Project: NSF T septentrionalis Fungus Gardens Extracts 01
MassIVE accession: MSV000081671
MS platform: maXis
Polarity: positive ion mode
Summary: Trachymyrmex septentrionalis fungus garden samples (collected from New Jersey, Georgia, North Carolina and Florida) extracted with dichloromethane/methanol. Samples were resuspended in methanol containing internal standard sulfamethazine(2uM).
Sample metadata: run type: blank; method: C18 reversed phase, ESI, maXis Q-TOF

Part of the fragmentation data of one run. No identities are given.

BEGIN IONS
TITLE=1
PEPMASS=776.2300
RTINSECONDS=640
184.0693 8
200.0389 12
206.0226 8
223.0667 10
228.0138 10
239.0922 10
248.0374 8
259.2427 9
267.0160 10
268.9779 10
277.2146 14
281.0565 20
285.0134 19
299.0615 18
300.0619 22
313.2769 8
325.1410 8
341.0192 10
355.0674 100
356.0702 38
357.0776 14
359.0381 27
360.0766 8
371.0981 11
373.0746 17
429.0869 25
430.0878 19
439.3729 11
474.0584 10
654.4683 8
693.9904 58
717.6178 9
721.4601 11
747.6590 10
772.6227 9
774.6226 23
END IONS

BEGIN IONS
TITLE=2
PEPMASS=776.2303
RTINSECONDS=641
184.0728 29
223.0630 42
233.1798 14
263.1622 15
282.0353 15
283.0399 15
285.0087 32
286.0051 20
299.0656 69
340.0548 21
341.0131 32
355.0721 100
356.0653 17
356.0916 15
357.0602 35
359.0232 43
361.0266 22
363.9905 16
371.1044 18
373.0773 19
392.3327 14
393.3820 14
429.0852 28
430.0972 18
437.3387 15
493.3813 15
503.3713 13
575.5302 14
597.4838 15
616.4324 19
645.4202 14
693.9915 79
717.5751 13
720.5984 25
773.6157 21
774.6080 22
END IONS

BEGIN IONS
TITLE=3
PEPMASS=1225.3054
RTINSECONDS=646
222.0837 17
223.0700 44
225.0420 18
227.0240 18
239.0910 27
266.9948 17
281.0471 19
297.0840 22
298.0827 20
299.0582 27
301.0562 19
355.0677 100
356.0713 70
359.0279 53
360.0228 47
371.1018 41
372.1179 27
373.1051 35
400.9840 25
429.0889 85
430.1015 43
431.0606 33
445.1107 20
446.1250 17
447.1180 37
460.9578 17
475.0104 37
489.0576 42
490.0442 20
491.0468 19
505.0987 23
507.0869 18
532.0350 18
563.0717 38
564.0753 55
565.0791 46
END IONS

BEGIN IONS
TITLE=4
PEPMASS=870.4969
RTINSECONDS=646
190.9041 19
202.0423 10
203.1844 13
209.9187 10
227.0187 13
235.0913 8
237.0444 11
277.1793 8
295.1842 10
309.2738 10
356.0663 19
362.3358 9
366.2074 12
371.0931 8
423.3564 11
427.0616 9
445.3572 14
463.3431 14
505.4639 12
534.2824 11
554.4689 9
593.2831 49
594.2744 9
609.3431 11
641.4977 11
667.6264 10
693.6448 9
701.5800 100
702.5869 61
703.6063 31
715.5659 13
795.7031 10
855.1013 12
863.9088 14
867.6377 14
867.7190 15
END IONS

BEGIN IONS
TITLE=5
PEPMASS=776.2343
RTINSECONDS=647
191.1514 12
221.0887 13
224.0676 15
225.0454 40
226.0412 12
227.0238 21
239.0972 99
240.0906 19
268.9799 13
281.0508 33
283.0552 12
285.0099 23
295.1081 15
299.0595 38
299.1063 16
341.0223 23
355.0691 73
356.0732 45
357.0696 35
359.0325 82
360.0298 26
371.1020 21
374.0837 14
415.0404 16
418.9993 36
429.0939 43
430.0828 12
460.9510 20
461.9492 12
462.9502 15
474.9994 100
477.0011 20
478.9621 16
624.8967 12
693.9935 48
774.6365 18
END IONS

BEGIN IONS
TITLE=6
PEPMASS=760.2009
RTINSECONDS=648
184.0739 21
207.0346 6
223.0625 33
224.0613 8
225.0441 24
227.0188 4
227.0348 4
267.0028 6
281.0515 22
283.0490 5
285.0098 13
286.0099 8
299.0630 56
300.0614 14
301.0590 5
303.0216 6
341.0205 7
344.9745 3
355.0688 100
356.0699 24
357.0710 8
359.0281 17
360.0229 7
371.1003 11
372.1009 4
373.0874 8
374.0836 6
429.0853 7
430.0937 6
705.1880 4
END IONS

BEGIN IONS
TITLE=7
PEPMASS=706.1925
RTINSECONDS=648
223.0639 26
224.0618 17
225.0472 22
226.0430 21
227.0420 21
267.9987 16
281.0504 25
282.0545 29
285.0079 45
286.0147 14
287.0149 57
297.0831 24
298.0867 12
299.0632 26
300.0644 36
301.0610 64
302.0659 27
303.0530 25
304.0217 21
341.0215 21
343.0163 48
355.0760 52
356.0702 72
357.0681 100
358.0692 92
359.0310 75
360.0301 53
361.0251 65
362.0273 41
371.1029 12
373.0885 14
375.0793 14
424.3707 12
430.0931 31
432.0997 24
706.1874 47
END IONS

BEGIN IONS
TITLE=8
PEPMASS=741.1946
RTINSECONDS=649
225.0451 23
239.0948 15
240.1424 7
281.0537 11
282.0481 13
283.0242 13
285.0017 15
299.0603 100
300.0607 35
301.0600 14
303.0297 13
327.9639 8
341.0154 34
342.0186 10
343.0148 9
343.0499 8
344.9738 20
345.9806 8
346.9779 10
355.0657 20
356.0690 9
357.0730 12
358.0804 7
359.0255 40
360.0380 19
361.0240 9
415.0450 34
416.0311 13
418.0302 14
418.9957 8
429.0984 11
462.3387 7
599.4960 9
701.5907 8
739.4130 7
739.6472 8
END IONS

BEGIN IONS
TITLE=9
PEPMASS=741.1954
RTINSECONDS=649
207.0320 10
223.0820 8
225.0451 11
227.0177 8
239.0935 24
267.0028 7
281.0509 28
283.0488 10
285.0053 11
299.0598 100
299.1171 9
300.0609 15
301.0590 13
303.0196 8
324.9819 8
326.9655 7
333.2020 9
339.0424 7
341.0205 18
344.9853 14
345.9738 9
355.0741 16
359.0242 90
360.0259 32
361.0273 25
362.0358 8
412.3587 7
415.0397 48
423.3450 8
448.2913 8
475.0139 8
591.7403 8
681.9420 7
688.6307 8
701.5742 12
738.6165 7
END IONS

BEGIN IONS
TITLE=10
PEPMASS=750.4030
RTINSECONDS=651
195.0997 5
215.1729 5
216.1483 3
230.0706 4
271.2205 4
296.2911 4
297.0928 4
327.0857 4
337.2257 5
353.1772 3
377.3415 4
379.2972 4
380.3070 5
387.1331 4
408.3093 5
412.3456 4
423.3608 4
424.3593 4
465.4733 4
475.3568 3
483.1976 5
497.2986 5
531.3376 4
694.3550 4
703.6841 4
709.3802 100
710.3837 45
711.3795 52
712.3780 16
712.4300 4
713.3834 3
717.4379 5
717.6135 5
731.3552 4
746.5551 5
748.6292 7
END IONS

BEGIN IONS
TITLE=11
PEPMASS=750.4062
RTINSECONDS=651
296.2095 3
355.2531 3
408.3101 6
709.3818 100
710.3868 31
711.3832 44
712.3822 12
717.5797 8
747.5732 3
END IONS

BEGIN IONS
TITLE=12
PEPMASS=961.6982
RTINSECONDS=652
177.0568 14
199.1674 16
209.0791 12
217.1036 12
244.1689 11
289.2217 11
321.0964 28
322.1119 9
328.9894 11
340.3818 10
365.2276 10
392.2938 12
486.2461 10
504.2998 14
506.2861 14
521.2991 13
532.2631 9
532.5753 9
551.5480 12
587.3553 9
616.3708 11
619.2133 11
629.2394 14
737.6393 11
886.5422 11
902.6789 11
903.7373 12
907.5026 11
907.5490 12
957.9901 9
959.6807 35
959.7257 16
959.7775 14
960.0314 14
960.1581 10
961.7015 100
END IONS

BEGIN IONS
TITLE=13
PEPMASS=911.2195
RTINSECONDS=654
223.0597 25
239.0913 27
285.0077 22
297.0797 21
299.0624 29
300.0613 24
355.0692 100
356.0750 47
357.0667 33
359.0373 31
361.0349 21
371.1005 23
400.9807 23
415.0399 68
416.0404 38
429.0884 22
430.0818 21
475.0020 83
475.9999 33
476.9942 25
489.0551 52
490.0566 24
549.0240 32
550.0244 21
553.2184 60
554.2241 21
563.0760 46
580.0989 24
597.4886 31
599.5051 45
629.2355 29
630.2314 28
639.0983 24
907.5375 25
908.5432 25
908.7119 31
END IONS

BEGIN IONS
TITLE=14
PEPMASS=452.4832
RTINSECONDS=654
205.1135 6
237.1153 9
281.2291 8
283.0945 10
295.1450 5
298.3063 12
309.2083 9
310.3087 9
328.2696 8
334.1754 11
404.2316 5
415.3607 4
423.2069 7
452.4814 100
END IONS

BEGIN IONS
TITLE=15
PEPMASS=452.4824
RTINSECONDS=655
172.1764 11
184.1217 9
191.1717 9
199.1445 8
214.2170 12
312.3218 8
316.1605 9
355.1853 15
355.7563 4
371.1984 13
407.9804 10
424.3555 7
433.2023 5
450.2924 4
450.3833 6
452.4833 100
END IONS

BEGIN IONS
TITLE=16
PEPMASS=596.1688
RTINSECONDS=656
205.1913 16
225.0439 45
239.0927 44
256.2584 15
266.9937 11
268.9745 16
276.2805 14
281.1540 24
283.0232 19
285.0059 100
286.0126 53
286.9984 14
299.0613 62
300.0628 21
303.0139 21
308.2937 12
310.3093 27
326.9734 13
327.9582 9
339.0345 12
340.3554 23
344.9711 13
355.0710 58
356.0723 97
356.1093 17
357.0769 26
363.9745 21
373.0889 13
375.0786 22
400.9807 27
401.9942 16
402.9801 28
415.0248 14
418.9888 19
419.0083 20
420.0011 14
END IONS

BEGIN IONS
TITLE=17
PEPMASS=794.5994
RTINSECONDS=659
195.0954 7
201.1840 7
221.0833 9
237.0822 16
237.2169 10
239.0695 11
285.0182 8
285.1461 7
303.0517 7
310.2508 7
326.9881 7
341.0285 7
343.0310 8
350.7771 12
355.0722 11
356.0679 12
357.0671 7
359.0281 14
397.0305 11
402.9711 7
417.0271 11
429.3317 9
491.3813 6
493.3865 7
515.3620 7
551.0865 7
601.5345 7
602.5383 14
611.5232 7
662.6619 6
663.4656 7
670.8873 8
694.2142 9
736.6443 100
737.6443 42
737.8085 7
END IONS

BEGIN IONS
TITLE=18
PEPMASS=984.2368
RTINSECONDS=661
207.0370 15
239.0914 18
266.9975 15
281.0540 12
295.1087 13
297.0887 15
299.0649 35
300.0598 14
355.0717 100
356.0666 39
357.0697 14
359.0339 33
371.1015 36
372.0996 12
372.9239 11
400.9862 19
415.0412 42
416.0279 29
418.9954 13
429.0910 20
430.0827 16
445.1153 23
460.9462 16
475.0028 52
478.0061 12
489.0512 13
490.0652 46
491.0475 14
492.0450 18
550.0153 12
551.0220 12
563.0688 40
564.0681 14
564.1055 12
637.1442 14
929.2191 13
END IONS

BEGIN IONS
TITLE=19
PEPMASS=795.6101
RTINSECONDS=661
178.0978 17
191.9998 14
242.0963 11
283.0419 17
300.0649 16
302.0515 11
316.2835 17
355.0732 14
367.2177 17
383.1951 15
384.2173 16
395.2705 15
431.0897 12
446.1189 20
498.3621 12
500.2996 11
503.0131 15
513.3516 19
515.3945 13
571.4766 14
591.3884 14
605.5317 14
641.5333 12
697.7578 13
736.4967 16
736.6414 100
737.6511 73
738.6541 29
762.7345 13
774.4625 11
777.6336 12
782.5276 23
787.4933 14
793.6173 26
793.6688 14
795.6071 82
END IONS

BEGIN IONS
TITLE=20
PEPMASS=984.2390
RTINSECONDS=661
167.9880 13
225.0432 16
285.0107 18
299.0631 30
355.0702 100
356.0713 27
359.0271 22
362.0189 11
373.7346 11
400.9872 20
415.0370 38
416.0338 12
418.9955 23
421.0004 13
429.0889 45
432.0840 12
475.0024 21
476.0062 24
477.0110 9
478.0006 10
482.2430 10
489.0642 15
490.0543 9
491.0517 11
493.0258 11
504.1373 9
549.0137 17
563.0098 14
563.0912 12
637.1302 16
638.0989 17
683.0062 9
799.5569 12
924.7941 9
929.2251 11
930.2267 17
END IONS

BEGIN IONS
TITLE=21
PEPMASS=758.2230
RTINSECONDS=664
184.0715 22
207.0282 9
221.0857 17
225.0461 36
239.0964 26
240.1027 9
281.0515 43
282.0565 11
283.0454 7
285.0021 10
286.0120 9
295.1032 11
299.0612 76
300.0617 45
301.0559 27
326.9662 10
341.0174 30
343.0089 8
345.9710 9
355.0680 36
356.0691 29
357.0600 20
359.0283 100
360.0308 15
361.0264 19
363.0334 8
415.0390 54
416.0365 21
417.0402 20
420.9965 7
429.0888 35
430.0924 16
433.0454 16
475.0021 7
478.9562 7
503.1095 19
END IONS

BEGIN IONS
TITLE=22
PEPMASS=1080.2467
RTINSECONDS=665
223.0661 30
224.0668 21
225.0631 11
245.2239 12
281.0543 24
283.0547 10
298.0801 13
299.0778 21
300.0629 32
301.0554 12
305.0186 19
343.0236 12
355.0688 69
356.0699 31
357.0723 27
358.0590 15
359.0693 22
360.0436 16
372.1164 18
373.1020 30
417.0358 18
429.0948 32
430.0825 33
431.0870 26
432.0904 41
493.0543 14
503.1187 15
504.1185 21
523.1053 14
742.9946 11
773.5386 11
970.6735 10
978.0254 11
1037.5249 12
1076.1926 16
1080.2410 100
END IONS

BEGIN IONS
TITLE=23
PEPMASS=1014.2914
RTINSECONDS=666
223.0621 14
227.0177 8
237.0776 26
238.0816 8
239.0807 20
299.0621 50
311.0949 24
312.1117 10
321.1750 10
327.2336 7
330.0181 8
342.0281 8
355.0709 100
356.0732 30
357.0661 12
359.0277 25
359.0593 12
360.0190 16
371.0954 18
372.1060 25
429.0866 31
430.0986 10
433.0788 9
550.0076 7
557.4728 7
594.9253 10
683.9057 8
736.5408 8
842.7361 9
845.7433 9
849.5801 9
896.6786 29
897.6807 10
985.6368 10
1010.7783 7
1012.5815 7
END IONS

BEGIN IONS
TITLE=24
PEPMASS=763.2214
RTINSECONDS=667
184.0751 12
221.0851 12
225.0435 22
226.0436 15
239.0973 23
240.0926 11
241.0909 16
281.0508 29
282.0534 10
283.0511 8
299.0607 100
300.0607 52
301.0605 55
302.0615 15
341.0161 12
342.0166 11
343.0157 13
345.9816 9
355.0678 31
356.0735 23
357.0675 23
358.0660 10
359.0270 41
360.0271 40
361.0264 34
362.0235 11
415.0404 18
416.0364 15
417.0382 25
418.0320 8
429.0888 12
430.0984 18
431.0848 12
432.0857 9
477.0019 12
505.1086 10
END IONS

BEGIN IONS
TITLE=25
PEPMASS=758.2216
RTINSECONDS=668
184.0729 14
221.0850 13
225.0433 24
226.0436 8
239.0961 42
240.0958 4
281.0528 45
282.0523 7
283.0439 8
285.0097 11
299.0622 100
300.0623 21
301.0576 17
326.9667 9
341.0161 37
342.0198 11
343.0081 5
344.9796 8
345.9777 6
355.0694 46
356.0700 8
357.0685 6
359.0291 74
360.0295 24
361.0282 11
415.0346 58
416.0412 18
417.0341 13
418.0408 4
429.0882 25
430.0884 7
431.0895 8
475.0122 7
475.9999 5
503.1050 5
504.1010 4
END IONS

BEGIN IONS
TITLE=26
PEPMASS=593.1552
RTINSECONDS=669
239.0922 56
240.1026 19
267.0051 26
268.0205 9
268.9806 15
283.0287 11
285.0076 100
286.0240 20
287.0025 12
299.0583 51
300.0578 22
303.0180 32
303.9116 5
310.3108 13
310.3815 12
320.9508 9
344.9684 7
346.9784 9
355.0720 28
356.0768 15
357.0635 15
357.0900 7
359.0356 16
363.1721 12
385.1835 14
398.9966 13
400.9765 20
401.9849 13
414.7292 9
418.9985 16
419.7396 5
428.9904 11
465.2182 10
471.1408 11
589.5670 17
590.6080 10
END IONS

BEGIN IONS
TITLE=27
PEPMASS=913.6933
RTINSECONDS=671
173.1366 10
205.1050 11
217.1031 12
221.0047 10
224.1649 15
240.0365 12
241.1988 11
299.0548 10
373.2986 11
491.0570 12
535.9990 12
551.0040 12
551.2975 10
565.2485 10
565.4242 10
595.4661 10
597.5045 10
608.9921 12
613.4758 13
637.4793 17
639.2852 37
758.4579 10
773.6207 12
798.7477 11
822.6331 11
845.6490 11
855.1930 13
857.2229 13
857.5646 11
885.5593 13
894.6721 30
909.7122 14
910.5762 13
910.6788 16
911.6729 13
913.6851 100
END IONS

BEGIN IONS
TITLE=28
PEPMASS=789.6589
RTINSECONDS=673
183.1150 16
203.1726 16
225.0413 9
237.0797 26
267.1485 11
268.0528 10
268.9955 12
285.2250 11
299.0618 18
313.0977 15
333.2999 12
355.0679 30
359.0281 12
360.0228 10
373.0836 18
411.3994 9
423.3739 10
432.0979 11
470.9810 9
496.3459 10
504.1178 14
509.4768 13
576.9959 12
599.4986 10
632.4050 10
687.5272 12
718.6356 10
730.6259 9
732.6277 11
735.6069 10
786.5505 23
787.0069 10
787.5603 14
787.5909 23
787.7195 11
789.6603 100
END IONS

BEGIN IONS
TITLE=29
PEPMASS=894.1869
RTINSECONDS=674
239.1102 74
241.0819 79
262.0864 70
273.0467 55
300.0632 69
319.2596 52
357.3109 64
391.1472 59
423.3618 63
474.9980 100
535.9750 52
539.2331 94
540.2533 86
549.0203 69
550.0142 78
563.0691 50
575.4838 55
575.5155 67
594.8176 50
594.9540 92
595.9767 54
601.5222 68
619.4012 54
631.2906 52
649.4144 57
683.0222 94
711.5828 50
736.3885 52
789.5878 49
795.9740 52
797.7258 59
800.4280 59
807.9778 55
839.6302 50
879.6166 66
891.7497 91
END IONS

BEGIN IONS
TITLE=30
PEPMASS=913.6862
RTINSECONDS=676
211.0769 13
241.0880 14
259.2043 24
261.2221 11
270.2321 12
281.0396 13
315.2247 12
319.2184 15
337.2641 19
339.2790 14
551.5030 12
553.4244 13
579.2637 14
595.4586 21
598.4850 17
600.5364 15
601.5322 15
602.5169 19
608.2557 19
615.4877 12
619.4808 13
635.2505 12
637.4558 11
639.2753 50
799.5549 14
821.6040 19
852.6929 16
882.7667 15
885.5513 49
886.5696 12
891.7045 16
895.7056 12
899.0100 13
909.7115 15
911.6819 16
913.6905 100
END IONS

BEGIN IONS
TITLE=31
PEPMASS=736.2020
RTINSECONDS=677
223.0662 5
225.0596 4
227.0345 5
237.0790 100
238.0804 56
239.0764 64
240.0799 26
241.0750 9
312.1015 6
313.0895 5
314.0932 4
357.0729 3
736.1941 10
END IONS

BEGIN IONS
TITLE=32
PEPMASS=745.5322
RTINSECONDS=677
218.1989 9
219.1362 5
259.0810 6
306.0817 10
308.2519 8
333.1399 10
340.1738 9
423.3551 4
433.2276 7
446.3985 7
452.2184 8
459.3273 16
510.3898 8
550.9489 5
554.4195 7
573.4275 9
573.5286 6
591.2594 11
655.5886 7
663.0233 8
676.5958 6
686.6430 7
689.5663 19
701.5673 5
702.5895 4
712.6619 6
715.5958 5
726.2909 10
741.5762 9
742.1942 10
742.4193 6
743.4583 6
743.5865 25
743.6979 5
745.5317 100
END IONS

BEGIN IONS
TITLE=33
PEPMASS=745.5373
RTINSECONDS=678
346.0646 11
347.2034 9
362.0724 4
417.2570 9
447.0000 9
459.3263 20
461.1944 7
464.4832 11
482.4309 15
489.3782 7
493.3654 9
579.5772 5
620.5161 7
629.5505 9
638.6179 6
683.0590 5
685.4340 11
692.5526 8
705.0096 6
716.4227 10
740.3014 6
741.5867 7
742.5813 12
743.4601 11
743.5867 7
743.6774 14
745.5293 100
END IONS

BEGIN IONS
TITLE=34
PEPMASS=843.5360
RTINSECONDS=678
180.1172 4
285.1857 5
326.9607 3
329.9765 5
357.0625 4
371.1836 7
405.3806 4
408.3697 6
454.3641 6
490.0665 4
503.2424 30
504.2545 10
521.2542 13
522.2612 9
547.3650 4
554.0221 5
558.4675 4
565.2482 100
566.2480 28
567.2606 12
568.2551 3
618.4813 4
664.6183 4
682.0576 4
685.5208 4
685.5875 6
721.5344 5
759.4709 4
778.3647 4
786.7445 4
822.7223 3
840.6724 8
840.7260 5
841.6232 4
841.7275 9
843.5391 13
END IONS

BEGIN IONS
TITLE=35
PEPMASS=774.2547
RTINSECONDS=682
221.0882 5
223.0611 13
225.0421 5
226.0486 6
266.9989 4
281.0509 12
283.0511 4
285.0091 24
287.0104 3
297.0782 9
299.0623 28
300.0590 19
301.0575 3
303.0177 8
341.0152 18
342.0172 9
343.0114 3
355.0699 100
356.0682 23
357.0667 21
358.0660 6
359.0272 36
360.0310 14
361.0270 7
371.1004 20
372.0981 3
373.0775 5
374.0869 8
429.0836 21
430.0853 6
431.0932 7
495.2605 4
718.6291 27
719.6418 6
END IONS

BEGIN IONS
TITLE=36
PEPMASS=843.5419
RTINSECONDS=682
503.2449 36
504.2467 14
505.2426 5
521.2651 7
522.2479 6
565.2433 100
566.2487 24
567.2541 9
718.6353 5
719.6442 3
843.5382 8
END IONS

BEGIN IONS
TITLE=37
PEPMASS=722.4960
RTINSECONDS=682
225.0958 5
277.2238 10
280.2343 7
301.0575 6
323.2938 7
327.1862 5
337.2807 10
377.3310 5
406.9972 8
409.3557 5
438.3379 9
439.2045 10
453.1962 5
454.2146 6
495.2662 37
496.2782 16
551.3306 35
552.3320 32
600.5041 5
607.3945 23
608.3831 16
609.4135 7
663.4742 12
664.4753 14
664.6359 5
671.5693 5
677.3427 5
685.4365 100
686.4343 12
706.5004 5
718.6317 16
719.5493 10
719.6337 22
720.4789 7
720.6187 15
720.6827 7
END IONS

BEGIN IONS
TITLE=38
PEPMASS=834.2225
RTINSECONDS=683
221.0912 3
223.0628 36
224.0604 3
225.0515 10
226.0475 3
239.0952 3
267.0013 5
268.9782 3
281.0514 14
282.0542 5
285.0065 15
286.0134 4
297.0785 11
299.0614 43
300.0625 11
301.0572 5
303.0206 6
341.0193 5
342.0225 4
355.0694 100
356.0708 35
357.0693 17
359.0278 24
360.0279 12
371.1002 18
372.1016 4
373.0869 7
374.0800 5
415.0377 6
429.0882 23
430.0863 7
431.0829 4
779.2129 6
END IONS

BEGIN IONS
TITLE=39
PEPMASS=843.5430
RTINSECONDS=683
448.2794 3
503.2439 45
504.2437 16
521.2529 9
564.2339 4
565.2429 100
566.2453 39
567.2532 6
718.6484 4
719.6304 4
779.2073 5
782.1971 3
840.1793 8
841.1711 16
END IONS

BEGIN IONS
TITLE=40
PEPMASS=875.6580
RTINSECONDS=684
195.1184 4
215.1762 6
217.1030 7
233.0772 6
239.0818 5
283.0479 4
289.0037 5
295.0888 5
301.0636 5
319.2538 6
373.0754 6
379.2002 5
419.0400 6
433.0948 5
436.0803 4
534.4045 4
579.2987 6
594.2853 5
596.2510 5
596.2971 8
653.2744 6
696.6851 5
796.5473 7
803.0225 4
823.7334 5
831.5649 5
837.7620 5
861.7054 5
871.2272 16
871.5589 8
872.2186 43
872.6614 4
873.0563 5
873.2222 66
873.6445 23
875.6669 100
END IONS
